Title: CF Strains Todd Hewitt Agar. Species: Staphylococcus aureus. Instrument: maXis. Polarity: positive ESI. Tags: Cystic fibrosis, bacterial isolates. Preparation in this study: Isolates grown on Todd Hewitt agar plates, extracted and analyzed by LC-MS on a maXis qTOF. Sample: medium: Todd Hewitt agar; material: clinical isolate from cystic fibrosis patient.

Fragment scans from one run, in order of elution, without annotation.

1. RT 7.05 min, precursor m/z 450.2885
#mass,Abund
115.038,64
141.013,95
147.075,77
171.032,64
177.087,72
177.193,72
180.936,106
203.102,85
205.073,66
208.085,81
208.857,77
235.142,90
240.982,64
251.138,79
265.178,77
270.981,139
273.132,77
273.744,98
279.174,79
280.185,95
281.071,64
300.020,64
309.159,71
329.202,71
330.209,111
340.012,89
374.115,77
375.940,66
377.198,69
401.459,68
405.232,66
406.226,164
407.220,81
421.247,150
422.243,155
450.290,999

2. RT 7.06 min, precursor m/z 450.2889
#mass,Abund
135.085,86
147.119,86
158.998,74
162.124,102
175.014,119
183.062,119
194.093,74
215.902,80
233.067,104
244.994,74
247.087,78
268.001,86
270.252,85
272.136,102
274.948,96
276.976,100
303.172,77
304.978,82
325.066,83
328.999,85
329.196,91
329.230,91
333.156,89
343.257,89
352.164,74
365.430,99
389.175,105
406.232,185
406.678,116
420.251,188
420.321,77
421.253,176
424.902,82
447.966,89
448.268,77
450.289,999

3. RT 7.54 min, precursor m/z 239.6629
#mass,Abund
72.939,154
106.062,143
123.058,221
129.059,246
140.096,148
142.063,161
143.073,154
144.080,174
151.087,277
157.091,145
165.101,165
175.082,246
181.085,148
182.088,360
183.098,170
189.088,226
190.101,156
195.097,148
195.881,148
196.103,257
203.112,447
204.118,552
206.085,141
218.132,999
230.094,199

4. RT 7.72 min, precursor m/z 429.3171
#mass,Abund
82.952,152
112.074,108
137.075,130
139.901,124
144.063,116
157.081,72
162.053,128
163.115,130
164.928,94
166.959,48
176.065,102
183.975,98
186.981,90
189.085,78
192.918,104
210.968,136
215.024,98
259.184,54
295.308,72
301.002,64
303.179,102
311.312,62
324.328,136
337.970,54
340.177,58
343.175,112
344.292,100
350.871,88
358.091,48
372.271,60
378.264,88
390.128,74
393.319,60
401.276,100
423.211,66
429.318,999

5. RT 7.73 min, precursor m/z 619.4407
#mass,Abund
165.994,114
175.035,124
177.111,81
182.968,160
201.124,138
218.128,129
224.987,119
242.282,83
278.981,145
287.954,124
292.319,95
319.062,110
333.272,129
345.854,136
351.989,69
355.368,76
364.841,69
385.193,95
401.853,114
410.971,102
415.971,131
440.687,165
446.267,112
451.870,134
497.007,102
501.921,145
528.743,88
529.159,114
540.007,122
557.352,98
561.329,74
564.381,129
616.568,79
617.412,138
617.585,72
619.436,999

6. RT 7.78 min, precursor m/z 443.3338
#mass,Abund
77.074,77
104.988,125
110.073,115
123.111,94
128.074,89
135.116,121
140.073,69
156.138,100
165.087,164
183.065,115
193.167,92
193.922,104
197.160,87
222.940,100
234.116,89
267.088,85
283.259,231
292.004,142
294.175,67
322.988,96
329.765,106
340.322,115
343.025,108
350.864,83
360.295,81
362.147,96
365.202,75
376.240,92
397.300,87
399.149,114
417.209,90
425.997,102
440.412,85
441.251,81
441.418,112
443.332,999

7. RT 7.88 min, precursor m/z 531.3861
#mass,Abund
120.079,82
159.006,75
160.030,108
175.061,81
192.140,81
220.126,90
226.896,71
230.094,75
235.087,112
242.134,79
251.951,70
274.135,57
278.066,64
290.209,71
307.184,60
321.239,79
325.124,77
327.077,97
335.205,93
343.213,84
353.333,71
355.984,64
362.911,77
365.188,130
366.198,84
403.286,95
437.251,79
442.212,62
461.203,57
470.259,108
487.183,59
513.212,110
525.234,57
526.858,46
528.342,49
531.384,999

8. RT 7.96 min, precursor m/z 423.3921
#mass,Abund
84.082,137
105.069,122
123.122,93
129.102,89
163.075,97
163.110,133
167.067,101
175.156,122
176.070,103
176.099,137
181.094,133
181.123,87
186.055,139
191.103,101
195.147,116
201.810,106
206.159,87
209.127,129
223.175,167
231.072,89
232.143,110
250.146,226
253.231,103
254.235,108
281.131,106
289.137,97
290.206,120
293.279,103
353.057,120
356.213,93
369.260,85
380.281,95
417.652,89
421.117,91
421.374,99
423.393,999

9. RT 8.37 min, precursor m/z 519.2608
#mass,Abund
147.998,79
154.111,71
162.053,82
167.044,62
176.068,79
177.094,77
190.973,95
209.093,68
219.178,73
244.159,68
251.042,105
252.131,74
268.145,79
271.057,61
274.125,74
281.181,92
307.103,87
309.103,80
327.214,77
334.776,89
363.175,73
364.170,77
371.172,73
371.241,79
380.146,87
408.199,68
427.336,86
439.749,58
472.357,77
496.570,79
501.147,52
516.343,58
516.515,79
517.306,80
517.372,105
519.260,999

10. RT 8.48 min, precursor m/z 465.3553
#mass,Abund
87.046,48
121.103,57
138.904,41
162.905,28
162.976,63
174.100,42
176.034,47
181.123,61
197.915,42
198.987,44
201.079,34
213.157,35
227.025,50
239.150,46
251.977,50
272.899,37
289.002,35
289.959,46
300.272,32
311.293,120
312.134,37
316.940,20
347.310,33
353.230,62
353.285,33
368.356,42
369.359,27
370.105,27
380.173,28
408.276,28
418.388,31
443.426,43
447.286,27
463.285,40
463.383,24
465.353,999

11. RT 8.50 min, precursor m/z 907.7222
#mass,Abund
101.098,29
104.023,29
124.088,28
146.982,32
159.141,34
193.864,36
199.128,25
228.944,25
242.277,26
249.151,26
285.196,33
319.084,29
333.657,38
367.288,35
369.172,29
404.873,33
406.487,35
409.032,27
411.218,28
432.171,32
443.363,30
463.688,38
465.355,999
465.411,74
466.359,379
467.256,29
467.363,105
468.176,25
493.929,30
519.982,34
529.705,46
547.453,28
577.244,32
627.732,25
697.229,37
761.082,28

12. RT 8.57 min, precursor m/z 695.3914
#mass,Abund
112.996,141
119.003,103
119.081,105
123.119,151
149.015,110
171.078,122
177.093,103
209.124,139
211.034,122
223.059,112
224.990,134
250.156,101
270.190,126
283.281,85
335.285,120
352.213,87
364.287,95
416.969,87
423.256,112
427.253,114
438.187,97
519.261,87
538.161,93
551.505,128
552.500,186
553.108,87
553.520,112
572.643,101
575.968,106
576.064,95
577.519,120
591.530,97
666.652,106
690.848,95
692.469,197
695.386,999

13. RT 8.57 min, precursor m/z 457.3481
#mass,Abund
113.099,96
121.098,127
147.119,110
175.048,83
204.075,103
242.280,63
260.232,79
260.957,74
284.846,61
292.160,98
295.240,85
296.231,68
299.136,76
303.051,66
311.253,85
354.983,51
359.251,71
382.249,56
384.440,66
399.260,51
414.392,74
415.007,63
438.404,76
454.457,86
457.350,999

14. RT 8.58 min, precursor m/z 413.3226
#mass,Abund
118.083,99
123.115,107
153.056,140
184.896,73
199.124,99
232.097,73
283.275,85
295.106,67
299.263,81
312.291,53
313.980,79
327.070,113
328.088,81
329.191,107
340.309,77
355.935,85
358.268,73
369.228,89
373.216,93
377.302,83
413.323,999

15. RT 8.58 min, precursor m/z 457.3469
#mass,Abund
49.056,123
93.067,123
104.994,145
123.122,131
124.048,110
135.002,103
157.044,182
168.935,72
185.153,114
213.807,123
217.192,103
228.056,92
243.171,123
277.215,96
287.189,105
291.117,90
295.236,142
319.272,81
329.144,55
344.233,92
353.161,120
357.004,112
379.250,85
388.156,79
399.184,114
407.384,61
419.254,116
426.707,50
448.265,61
455.321,75
455.359,99
457.350,999

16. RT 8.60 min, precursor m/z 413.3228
#mass,Abund
70.032,96
135.113,91
137.059,110
140.005,94
153.052,171
191.034,140
192.184,103
201.855,94
202.101,144
269.077,91
283.108,85
283.262,135
296.289,71
301.137,238
317.130,98
327.081,185
354.193,91
374.265,123
400.456,142
410.967,55
411.471,59
413.323,999

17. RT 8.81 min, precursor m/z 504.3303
#mass,Abund
85.023,116
92.065,114
94.067,134
107.052,114
108.051,98
131.978,134
135.118,122
162.048,140
162.130,114
180.137,106
182.896,98
184.890,191
187.893,124
205.150,104
216.096,191
234.113,116
236.129,238
237.180,104
254.135,456
255.128,110
287.146,102
305.174,106
320.869,110
328.942,100
332.181,100
334.122,108
374.912,100
388.242,128
392.194,340
444.310,523
445.311,165
465.401,106
484.453,102
502.280,108
502.314,100
504.328,999

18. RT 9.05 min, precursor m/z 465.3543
#mass,Abund
102.089,76
121.099,69
123.075,45
133.083,54
141.148,75
146.069,72
149.095,81
153.054,49
159.078,78
163.113,51
173.105,44
190.115,72
191.120,73
208.131,48
211.150,49
212.867,67
220.058,55
223.160,53
229.271,44
233.143,70
241.167,66
251.119,48
266.176,45
300.041,73
306.206,73
309.236,50
343.132,55
349.781,52
352.225,55
353.225,90
354.229,63
355.268,67
409.280,66
420.272,44
463.314,58
465.355,999

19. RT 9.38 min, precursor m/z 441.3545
#mass,Abund
84.076,129
105.066,162
109.102,136
167.105,88
183.063,99
184.880,99
185.887,90
189.121,77
216.116,147
262.894,90
285.222,92
296.224,103
322.302,79
326.003,105
328.957,99
329.220,83
353.438,127
367.802,92
382.327,120
395.211,129
398.966,110
399.236,92
399.272,68
425.390,75
434.351,99
438.425,81
438.491,127
439.407,90
439.499,114
441.356,999

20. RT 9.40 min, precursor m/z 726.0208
#mass,Abund
87.040,48
117.090,62
127.149,65
147.100,50
157.099,53
166.087,59
175.134,53
186.126,115
215.144,97
217.143,50
221.136,72
233.175,97
273.185,79
334.199,69
338.102,53
362.196,50
369.794,53
372.234,49
378.195,93
407.356,53
495.317,47
545.367,60
593.122,55
608.456,49
649.396,49
655.311,53
664.455,48
668.255,52
669.345,47
685.285,47
685.436,999
685.590,57
686.440,518
687.441,135
688.458,56
723.426,72

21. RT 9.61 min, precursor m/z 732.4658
#mass,Abund
87.048,179
116.980,109
117.090,140
123.115,116
168.078,135
184.073,378
211.101,142
226.947,116
259.841,114
260.164,160
261.263,118
283.255,151
291.152,116
307.177,116
334.933,151
341.231,144
349.164,122
358.144,111
363.222,127
366.182,138
384.195,120
388.407,153
463.293,142
505.112,149
560.394,160
563.400,144
591.523,254
612.410,186
620.341,173
671.600,186
672.453,192
687.445,173
689.453,122
728.471,111
729.511,192
732.468,999

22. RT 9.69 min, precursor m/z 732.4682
#mass,Abund
117.091,330
179.104,169
184.093,156
229.127,156
231.124,151
242.150,154
249.113,232
260.158,147
267.261,151
288.273,149
304.119,149
306.164,396
309.130,254
324.179,230
329.116,149
330.073,161
366.249,147
380.313,149
387.253,151
462.991,149
468.086,154
500.305,149
529.079,178
560.313,198
589.510,249
591.531,305
592.547,203
613.435,154
672.445,428
673.453,300
687.444,391
728.488,190
729.498,159
730.456,371
730.518,200
732.471,999

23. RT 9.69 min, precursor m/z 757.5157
#mass,Abund
99.083,206
113.125,229
115.074,206
117.090,422
132.105,213
157.107,200
175.133,438
177.114,255
186.126,248
203.128,210
211.087,216
215.146,300
233.176,200
245.164,206
269.163,180
273.186,203
273.245,193
337.273,200
365.272,187
379.201,187
387.234,213
407.305,213
426.314,187
457.370,232
488.673,184
491.463,264
501.166,235
561.389,180
573.016,206
580.373,197
622.399,180
638.788,203
659.426,290
737.494,203
755.349,258
757.512,999

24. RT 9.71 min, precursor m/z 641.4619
#mass,Abund
89.057,151
117.088,158
121.099,151
186.124,151
190.171,146
216.134,460
216.171,160
217.120,137
218.147,153
223.095,135
234.147,208
235.132,151
244.129,389
262.142,302
278.130,238
280.157,859
281.156,187
282.029,140
282.273,146
283.253,137
285.808,137
294.220,169
296.151,165
298.164,384
311.205,135
335.190,151
473.331,140
477.320,999
477.390,144
478.323,315
529.322,167
584.388,210
585.389,187
586.412,240
638.423,140
639.447,142

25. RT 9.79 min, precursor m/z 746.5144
#mass,Abund
117.092,437
117.109,180
157.102,382
157.131,176
175.134,212
177.124,245
185.115,196
186.120,369
193.152,183
195.005,202
202.157,294
215.140,405
233.175,317
259.158,245
284.829,183
289.214,248
292.221,300
318.235,206
331.217,199
357.922,176
361.235,180
381.258,193
409.743,202
413.263,999
413.336,248
414.265,310
445.349,180
447.300,183
485.355,206
605.541,189
664.453,451
685.477,183
700.485,196
742.467,235
742.567,228
743.480,189

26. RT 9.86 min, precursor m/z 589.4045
#mass,Abund
77.888,101
87.102,118
93.930,111
99.006,94
109.106,107
147.083,131
156.079,103
157.079,109
171.003,96
197.076,109
199.130,999
200.128,264
218.919,131
220.929,137
221.104,126
248.210,103
286.142,157
291.185,105
301.137,99
309.323,97
310.311,163
332.211,94
378.246,142
389.175,101
406.229,122
413.267,274
414.268,111
459.319,244
461.275,99
490.356,114
497.290,126
541.352,103
551.322,114
571.412,105
587.418,107
587.535,307

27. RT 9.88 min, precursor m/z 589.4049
#mass,Abund
117.958,137
128.953,123
132.098,144
133.096,98
138.852,156
175.032,162
182.184,152
188.110,112
190.120,121
197.116,156
199.128,999
200.130,104
268.812,98
283.141,139
284.806,100
304.163,135
305.145,123
308.146,156
310.113,94
310.313,131
352.799,100
357.185,94
360.212,102
413.267,185
414.258,129
452.378,110
459.334,181
460.319,102
462.287,110
489.431,100
491.360,119
551.337,90
567.431,94
587.451,110
587.489,104
587.546,148

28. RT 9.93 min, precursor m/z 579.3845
#mass,Abund
63.042,102
107.969,95
123.117,100
124.085,118
159.118,106
160.118,102
163.095,81
176.062,99
180.150,86
189.162,93
195.055,107
195.105,113
207.068,88
225.136,99
258.896,102
282.283,132
284.809,86
299.346,118
305.173,122
325.235,95
347.779,95
399.235,93
400.893,85
409.175,97
413.218,109
423.211,90
431.087,109
469.262,162
518.447,90
521.268,83
521.305,134
576.373,93
576.454,90
577.295,120
577.373,560
579.384,999

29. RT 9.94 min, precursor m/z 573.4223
#mass,Abund
66.075,127
106.062,97
110.034,115
169.054,118
176.010,131
177.088,258
178.091,100
179.069,117
202.122,106
205.088,115
205.156,99
223.058,111
230.999,140
240.054,113
247.107,371
248.127,309
265.107,115
265.139,135
267.153,99
269.103,127
277.251,104
288.113,106
290.955,122
295.187,145
331.234,208
359.237,133
400.240,106
403.250,108
413.272,102
460.268,131
461.298,318
461.387,102
465.240,117
512.368,151
555.426,99
573.425,999

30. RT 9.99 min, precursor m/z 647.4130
#mass,Abund
94.130,143
135.115,136
149.030,169
154.120,160
161.102,149
175.045,160
179.103,127
188.081,147
207.174,134
217.128,202
225.142,132
235.133,556
278.135,130
281.138,386
282.145,171
295.219,121
298.171,123
299.143,136
341.175,136
362.199,143
403.138,119
406.449,119
418.261,121
430.299,123
455.364,149
475.257,136
506.940,121
533.054,143
534.358,114
538.347,198
539.323,140
588.385,125
627.436,123
644.304,127
645.490,358
647.409,999
